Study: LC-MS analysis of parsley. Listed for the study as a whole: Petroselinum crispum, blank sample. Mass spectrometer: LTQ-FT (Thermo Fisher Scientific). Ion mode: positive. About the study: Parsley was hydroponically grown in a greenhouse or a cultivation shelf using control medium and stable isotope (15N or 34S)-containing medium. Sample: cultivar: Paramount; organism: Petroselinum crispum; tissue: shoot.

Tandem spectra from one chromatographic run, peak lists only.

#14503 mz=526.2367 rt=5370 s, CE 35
strong (>30%): 508.343 507.528
medium (5-30%): 509.383 506.448 505.201 502.013 495.277 494.661 493.901 490.401 480.348 465.903 463.227 459.475 452.406 381.303 359.218 357.358 355.251 348.409 334.968 321.376 318.109 298.970 275.317 230.958 189.974 185.179

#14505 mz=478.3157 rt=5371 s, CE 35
strong (>30%): 460.487 434.161 420.170 417.949 404.414 342.366 337.286 197.222
medium (5-30%): 461.200 443.425 442.657 436.214 419.255 415.042 391.850 379.209 371.237 340.288 328.220 306.253 288.251 285.080 284.238 227.981 167.063 163.019 160.981 142.173

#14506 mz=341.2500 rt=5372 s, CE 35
strong (>30%): 323.176
medium (5-30%): 305.283
weak (<5%): 247.220 245.272 187.149 172.947 156.976 135.032 121.041

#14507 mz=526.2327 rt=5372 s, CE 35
strong (>30%): 509.346 508.586 507.672 490.107 487.801 482.375
medium (5-30%): 505.357 497.980 483.326 481.208 480.436 477.072 466.954 454.292 452.684 450.363 445.218 430.850 410.232 384.023 375.227 368.299 356.181 349.945 327.211 326.183 281.208 185.020

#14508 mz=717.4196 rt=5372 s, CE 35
strong (>30%): 700.388 699.422 583.127 555.189 491.480
medium (5-30%): 698.400 687.635 681.369 674.733 661.400 657.766 640.593 635.526 626.965 624.442 623.449 618.822 591.410 584.452 563.242 538.328 529.432 520.242 519.384 510.953 467.489 453.394 223.179

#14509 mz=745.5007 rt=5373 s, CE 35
strong (>30%): 727.496 715.547 583.688 533.305 519.358 453.339
medium (5-30%): 728.338 668.572 667.825 666.787 659.008 617.184 613.135 582.467 573.497 565.816 545.315 516.382 502.244 501.102 468.992 467.383 395.217 379.113 338.694 335.999 282.905 213.930

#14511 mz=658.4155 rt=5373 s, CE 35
strong (>30%): 605.400 461.420
medium (5-30%): 623.214 479.280 443.388 307.266
weak (<5%): 640.408 587.498 569.280 229.187

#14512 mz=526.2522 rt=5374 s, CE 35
strong (>30%): 509.427 508.407 507.543 397.357
medium (5-30%): 498.447 497.705 492.196 491.247 490.169 484.221 480.441 476.839 469.728 466.154 465.167 451.263 449.783 448.952 434.349 425.251 396.300 366.326 361.258 342.926 326.992 230.254 224.062 207.133

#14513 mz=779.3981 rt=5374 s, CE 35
strong (>30%): 761.355 733.469 658.496 615.442
medium (5-30%): 745.337 744.208 701.449 679.665 651.857 649.328 605.980 605.069 593.603 583.769 529.285 505.441 504.066 497.690 479.413 465.327 435.484 431.470 429.148 421.262 395.279 373.235 366.814 331.367

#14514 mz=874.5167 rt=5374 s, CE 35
strong (>30%): 842.347 712.410
medium (5-30%): 831.776 830.547 815.470 813.976 800.647 782.787 771.263 738.952 720.774 695.394 694.319 682.495 680.465 659.698 637.582 597.139 548.639 530.007 515.401 472.412 470.712 463.359 425.120 413.727 334.985 330.327

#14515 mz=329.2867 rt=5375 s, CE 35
strong (>30%): 311.187
medium (5-30%): 298.016 296.891 287.735 283.141 255.088 253.048 251.115 249.250 157.026
weak (<5%): 306.078 294.036 293.198 284.976 269.121 245.149 229.207 221.132 215.240 212.984 201.218 174.844 167.101 159.145 153.008 144.976 143.071 137.152

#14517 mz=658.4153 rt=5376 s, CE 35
strong (>30%): 605.341 461.409
medium (5-30%): 623.092 479.326 443.407 307.289
weak (<5%): 640.388 517.425 353.193 229.098

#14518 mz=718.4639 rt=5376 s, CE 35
strong (>30%): 701.648 519.331 489.304 441.311
medium (5-30%): 700.623 689.543 688.410 686.319 676.395 673.471 665.291 629.445 626.879 599.264 591.071 581.196 556.783 547.289 521.611 469.324 446.945 413.390 401.106 399.399 321.059 311.240 309.333 205.067

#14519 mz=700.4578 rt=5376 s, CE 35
strong (>30%): 682.268 681.478 664.357 647.905 618.734 608.591 568.283 559.759 503.376 502.483 485.501 425.021 271.225
medium (5-30%): 683.535 647.299 632.004 611.590 605.330 586.267 564.344 521.218 465.087 438.309 435.201 381.340 325.861 322.716 321.824

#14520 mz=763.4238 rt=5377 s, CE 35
strong (>30%): 513.321 491.326
medium (5-30%): 745.367 295.258
weak (<5%): 705.508 663.614 519.445

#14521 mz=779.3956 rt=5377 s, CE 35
strong (>30%): 761.574 718.834 611.427 529.112 507.210
medium (5-30%): 762.395 760.943 737.305 731.522 701.417 691.341 679.337 635.555 619.559 617.354 615.853 609.531 595.630 535.285 534.392 503.308 485.185 463.538 455.204 435.397 389.157 279.224 251.222

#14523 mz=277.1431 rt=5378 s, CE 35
strong (>30%): 259.125 235.156 82.931
medium (5-30%): 248.865 221.046 217.168 201.199 195.064 147.159 120.841 94.944
weak (<5%): 241.251 233.114 219.168 214.765 207.214 205.011 203.204 193.200 189.073 185.164 161.107 152.871 122.912 122.005 109.096 106.011 93.969

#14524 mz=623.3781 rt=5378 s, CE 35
strong (>30%): 605.250
medium (5-30%): 589.419 587.388 567.514 565.443 563.350 562.716 535.308 522.183 509.607 503.266 493.348 479.442 477.335 433.314 428.763 427.051 393.296 373.390 335.170 322.988 318.024 309.337 307.347 229.243 221.045 217.115 197.253

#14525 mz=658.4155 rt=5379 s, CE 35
strong (>30%): 641.379 606.368 462.434 461.379
medium (5-30%): 642.197 624.392 480.382 469.690 444.761 444.031 324.998 228.968
weak (<5%): 640.714 629.592 585.272 579.452 518.750 517.597 514.214 511.197 497.134 479.437 459.209 350.741 296.985 261.010 230.087 228.191

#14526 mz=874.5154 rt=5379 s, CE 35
strong (>30%): 856.654 842.374 712.249
medium (5-30%): 800.699 788.378 785.341 746.286 740.164 716.294 681.789 680.372 667.459 576.159 575.221 530.108 524.280 516.175 515.236 512.203 511.346 485.052 437.252 336.341
weak (<5%): 733.281 603.479 369.730 327.321

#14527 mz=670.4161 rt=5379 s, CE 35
strong (>30%): 624.231 473.292
medium (5-30%): 653.354 652.484 650.733 640.403 635.123 634.113 617.211 612.614 609.895 607.434 602.496 599.535 591.251 588.444 572.460 564.375 560.738 556.191 536.645 491.197 468.573 455.752 433.446 333.353 326.345 287.961

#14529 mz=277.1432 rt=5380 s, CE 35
strong (>30%): 259.153 235.154 82.976
medium (5-30%): 137.096
weak (<5%): 260.157 258.119 249.266 245.143 223.055 217.096 207.148 200.976 195.015 192.860 177.185 172.970 166.974 126.881 122.866 94.912

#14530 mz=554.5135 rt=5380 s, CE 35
strong (>30%): 536.516
medium (5-30%): 518.492
weak (<5%): 298.277 280.318

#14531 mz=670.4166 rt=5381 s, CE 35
strong (>30%): 652.003 473.459
medium (5-30%): 642.429 635.101 634.387 626.816 624.156 620.205 617.447 612.284 610.412 609.672 589.740 567.317 550.821 496.172 491.397 483.535 480.582 479.560 448.426 447.477 389.115 371.222 365.652 348.311 335.351 288.082

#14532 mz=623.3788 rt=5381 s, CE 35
strong (>30%): 605.316 587.506 563.306
medium (5-30%): 595.280 543.309 537.454 535.414 511.556 509.229 493.363 475.102 461.256 417.334 393.230 377.242 373.384 371.316 355.263 343.090 340.948 337.141 327.095 317.371 297.354 272.897 251.150 241.181 227.065

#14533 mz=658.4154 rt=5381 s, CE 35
strong (>30%): 641.309 606.255 462.445 461.305
medium (5-30%): 642.645 642.020 623.987 609.144 601.463 588.297 577.075 573.544 570.918 518.480 509.424 480.455 477.864 475.318 459.250 444.510 427.402 425.241 422.380 389.371 341.405 315.212 308.254 306.271

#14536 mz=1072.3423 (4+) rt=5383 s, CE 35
strong (>30%): 1321.560 1292.776 1235.440 1234.690 1150.949 1097.969 909.393 908.770 843.144 778.523 650.506 409.465
medium (5-30%): 1783.488 1766.245 1685.373 1546.668 1536.994 1486.936 1329.492 1259.885 1107.460 1054.517 1030.902 1012.559 984.140 844.083 507.929 322.396

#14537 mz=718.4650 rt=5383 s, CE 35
strong (>30%): 701.499 695.930 689.186 666.232 620.924 585.297 522.255 519.702 504.851 442.417 441.222 353.192 322.364
medium (5-30%): 687.320 676.579 675.291 645.526 621.536 576.800 567.166 547.184 533.547 512.509 491.256 479.367 415.235 295.074 252.201

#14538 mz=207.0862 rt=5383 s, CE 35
strong (>30%): 189.097 151.068 133.092 128.962
medium (5-30%): 192.146 179.201 177.055 176.146 146.973 145.001 110.994 88.995 68.965
weak (<5%): 190.975 175.055 165.960 165.042 149.062 123.156 118.939 84.992 82.993

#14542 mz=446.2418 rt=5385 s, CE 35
strong (>30%): 430.128 428.224
medium (5-30%): 429.224 413.331 412.345 410.342 399.240 379.985 371.673 342.069 338.974 302.085 298.700 280.923 266.019
weak (<5%): 414.911 411.268 402.348 400.138 398.081 343.138 297.264 253.246 233.900 179.884

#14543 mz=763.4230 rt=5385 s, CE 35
strong (>30%): 513.397 491.273
medium (5-30%): 745.495 295.190
weak (<5%): 519.202 492.246 481.289

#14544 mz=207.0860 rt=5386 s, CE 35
strong (>30%): 188.981 151.036 132.949
medium (5-30%): 192.116 179.158 177.121 176.102 175.099 148.981 147.002 145.072 128.917 110.999 88.994 82.922
weak (<5%): 164.923 161.005 118.833 101.003 87.026 85.031

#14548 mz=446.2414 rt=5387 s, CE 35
strong (>30%): 430.058 429.087 428.179 400.162 384.463 338.840 280.789
medium (5-30%): 437.108 417.464 411.046 405.065 401.359 399.306 397.020 395.034 386.130 379.362 351.025 341.137 314.305 311.089 294.878 288.891 223.031 213.218 210.010 195.115 179.100

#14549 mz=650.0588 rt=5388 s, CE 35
strong (>30%): 631.462
medium (5-30%): 632.422 619.504 617.523 603.310 595.120 589.516 588.449 547.443 520.665 519.653 517.021 505.198 489.596 487.445 475.317 468.715 449.334 423.415 398.190 392.475 371.082 334.126 327.324 317.271 297.272 295.155 272.112

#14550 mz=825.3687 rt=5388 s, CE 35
strong (>30%): 693.285 271.144
weak (<5%): 765.853 726.946 675.401 405.436 369.391 313.048

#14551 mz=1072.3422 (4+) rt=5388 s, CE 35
strong (>30%): 1365.211 1293.496 1259.939 1235.900 1234.818 909.569 844.604
medium (5-30%): 1950.145 1503.875 1465.628 1321.916 1301.399 1292.833 1225.575 1217.511 1054.698 992.529 985.468 964.600 910.557 901.571 845.290 843.473 834.318 799.012 779.409 610.604 409.207

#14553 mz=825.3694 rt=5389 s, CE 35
strong (>30%): 693.283 271.130
weak (<5%): 695.437 675.359 369.236 313.072

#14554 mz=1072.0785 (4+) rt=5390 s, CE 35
strong (>30%): 1292.967 1235.132 908.635
medium (5-30%): 1783.992 1777.823 1590.002 1555.277 1503.009 1498.493 1300.725 1294.312 1269.296 1260.231 1218.281 1168.948 1025.790 964.622 910.271 909.527 901.179 845.548 843.217 777.933 722.355 588.551 516.881 410.294 409.292

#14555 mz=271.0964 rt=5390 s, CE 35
strong (>30%): 203.052
medium (5-30%): 253.174
weak (<5%): 254.258 229.222 224.922 215.075 152.911

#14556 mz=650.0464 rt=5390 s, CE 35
strong (>30%): 631.545
medium (5-30%): 634.255 632.436 613.292 605.755 572.562 562.914 547.428 545.456 542.922 538.627 534.414 533.507 520.348 519.386 517.285 499.076 491.335 489.334 469.454 427.266 418.142 416.870 371.184 353.331 349.088 299.124 271.122

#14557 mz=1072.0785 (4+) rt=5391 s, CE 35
strong (>30%): 1293.786 1292.962 1235.947 1234.877 845.703
medium (5-30%): 1818.831 1817.141 1432.994 1259.981 1171.248 1170.278 1169.034 1108.279 1074.306 1031.322 1030.421 1019.758 1008.097 991.604 980.506 909.874 909.253 908.413 900.408 844.439 803.644 684.553 409.447

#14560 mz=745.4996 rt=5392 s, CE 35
strong (>30%): 727.489 709.251 583.600 582.601 579.281 573.446 548.260 533.308 453.185
medium (5-30%): 705.239 703.821 687.488 674.093 659.519 649.616 611.412 585.471 563.414 545.533 537.329 527.110 522.670 467.220 439.321 429.208 385.473 311.328 310.004

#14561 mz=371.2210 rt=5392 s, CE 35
strong (>30%): 355.056 353.306
medium (5-30%): 352.250 335.177 327.367 325.295 311.257 265.097 231.286 225.052 221.201 132.962
weak (<5%): 339.298 328.373 313.066 297.302 293.825 271.078 245.192 239.143 208.974 167.047 165.209 162.969 151.042 146.968 128.982 121.051

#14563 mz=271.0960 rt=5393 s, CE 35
strong (>30%): 203.002
weak (<5%): 253.156 243.169 215.038 153.008

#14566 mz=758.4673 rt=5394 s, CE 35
strong (>30%): 461.376
medium (5-30%): 740.318 605.363 596.519 561.266 547.324 543.332 529.423 511.425 478.992 443.484 397.309 307.294
weak (<5%): 731.143 723.344 722.444 699.413 691.027 616.955 506.326 422.276 387.312 369.293 309.285 289.318 285.282 271.308 229.222

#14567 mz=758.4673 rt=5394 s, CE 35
strong (>30%): 548.370 519.460 462.444 461.262
medium (5-30%): 741.357 723.508 705.686 699.389 695.201 671.387 613.462 606.693 597.469 577.284 559.910 536.729 530.492 529.633 512.720 512.048 489.138 480.326 451.195 443.092 430.099 369.184 308.331 245.173

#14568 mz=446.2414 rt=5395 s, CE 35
strong (>30%): 431.037 429.419
medium (5-30%): 438.372 430.332 417.369 413.409 411.383 373.964 373.052 358.235 357.093 350.192 340.088 338.953 319.244 289.317 287.144 241.062 215.230 192.989
weak (<5%): 412.429 371.372 351.082 335.292 299.313 203.113 191.100 181.073

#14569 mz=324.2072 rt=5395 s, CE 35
strong (>30%): 268.114
weak (<5%): 212.013

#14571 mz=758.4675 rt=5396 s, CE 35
strong (>30%): 529.474 461.368
medium (5-30%): 605.465 596.631 561.536 547.364 543.376 511.302 479.365 443.393 307.335 229.092
weak (<5%): 740.214 637.671 590.300 575.455 533.048 495.787 485.453 434.121 411.300 399.301 370.994 283.162 281.219 269.328 266.865 227.248

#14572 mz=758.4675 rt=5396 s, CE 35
strong (>30%): 741.036 530.416 462.434 461.204
medium (5-30%): 741.673 717.612 715.721 696.701 657.306 610.786 606.518 595.331 570.594 561.204 559.466 548.485 546.516 543.336 541.286 534.196 529.430 480.488 478.783 440.101 314.240 308.278 281.128 230.987

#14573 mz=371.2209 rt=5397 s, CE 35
strong (>30%): 353.302
medium (5-30%): 355.142 354.239 335.194 333.375 329.186 325.116 315.159 297.131 289.786 283.186 280.900 271.122 265.107 261.266 253.246 239.159 229.032 225.004 221.212 199.163 187.003 165.138 163.004 133.098
weak (<5%): 279.316 203.140 147.049
